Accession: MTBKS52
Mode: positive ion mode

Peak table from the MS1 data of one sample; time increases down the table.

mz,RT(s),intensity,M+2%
103.964,972,2.1e1,-
484.462,972,1.9e1,-
100.015,972,1.1e1,-
796.713,972,1.1e1,-
602.527,972,5.8e1,-
554.526,972,5.6e1,-
692.656,972,5.2e1,-
510.475,972,3.7e1,-
629.538,972,3.3e1,-
689.612,972,3.0e1,-
601.374,972,2.6e1,-
712.599,972,2.4e1,-
708.571,972,1.8e1,-
490.405,972,1.0e1,-
644.578,973,6.2e1,-
593.539,973,4.6e1,-
621.578,973,4.2e1,-
716.648,973,2.9e1,-
217.102,973,1.7e1,-
802.722,973,1.1e1,-
601.385,973,4.9e1,-
546.478,973,4.1e1,-
568.408,973,2.9e1,-
596.562,974,6.0e1,-
614.537,974,4.5e1,-
637.601,974,4.1e1,-
603.513,974,4.0e1,-
639.384,974,9.1e0,-
609.580,974,4.1e1,-
560.472,974,3.7e1,-
494.438,974,3.0e1,-
158.969,974,2.5e1,-
142.997,974,1.3e1,-
217.106,974,1.2e1,-
540.509,975,5.2e1,-
574.499,975,4.9e1,-
656.558,975,4.1e1,-
645.565,975,3.5e1,-
718.671,975,3.4e1,-
684.593,975,2.9e1,-
643.541,975,2.4e1,-
145.957,975,1.6e1,-
739.658,975,1.5e1,-
502.402,975,1.1e1,-
644.558,975,4.9e1,-
577.502,975,3.8e1,-
555.547,975,2.6e1,-
621.399,975,2.2e1,-
523.450,975,2.1e1,-
681.661,975,2.1e1,-
478.413,975,1.2e1,-
674.608,976,5.2e1,-
628.535,976,4.5e1,-
672.590,976,4.5e1,-
522.463,976,3.9e1,-
600.520,976,3.4e1,-
601.513,976,3.1e1,-
508.454,976,3.0e1,-
634.118,976,2.7e1,-
698.595,976,2.2e1,-
607.551,976,5.5e1,-
661.596,976,3.6e1,-
601.492,976,3.1e1,-
500.482,976,2.4e1,-
758.680,976,1.8e1,-
547.475,976,1.7e1,-
454.423,976,1.4e1,-
617.537,977,5.0e1,-
548.474,977,4.7e1,-
688.610,977,4.4e1,-
663.611,977,3.5e1,-
539.505,977,3.2e1,-
677.635,977,3.0e1,-
471.296,977,2.4e1,-
750.641,977,1.8e1,-
113.021,977,1.7e1,-
675.608,977,3.5e1,-
603.526,977,3.4e1,-
273.157,977,3.2e1,-
535.468,977,3.1e1,-
265.960,977,2.9e1,-
525.496,977,2.6e1,-
714.642,977,2.6e1,-
111.522,977,2.0e1,-
678.624,978,5.5e1,-
616.534,978,5.5e1,-
581.539,978,5.1e1,-
623.583,978,4.9e1,-
496.458,978,2.7e1,-
103.963,978,2.6e1,-
701.605,978,2.5e1,-
102.095,978,1.5e1,-
184.983,978,3.6e1,-
657.581,978,3.1e1,-
548.485,979,5.2e1,-
560.476,979,3.5e1,-
549.473,979,3.0e1,-
143.966,979,2.8e1,-
383.248,979,1.8e1,-
157.080,979,8.2e0,-
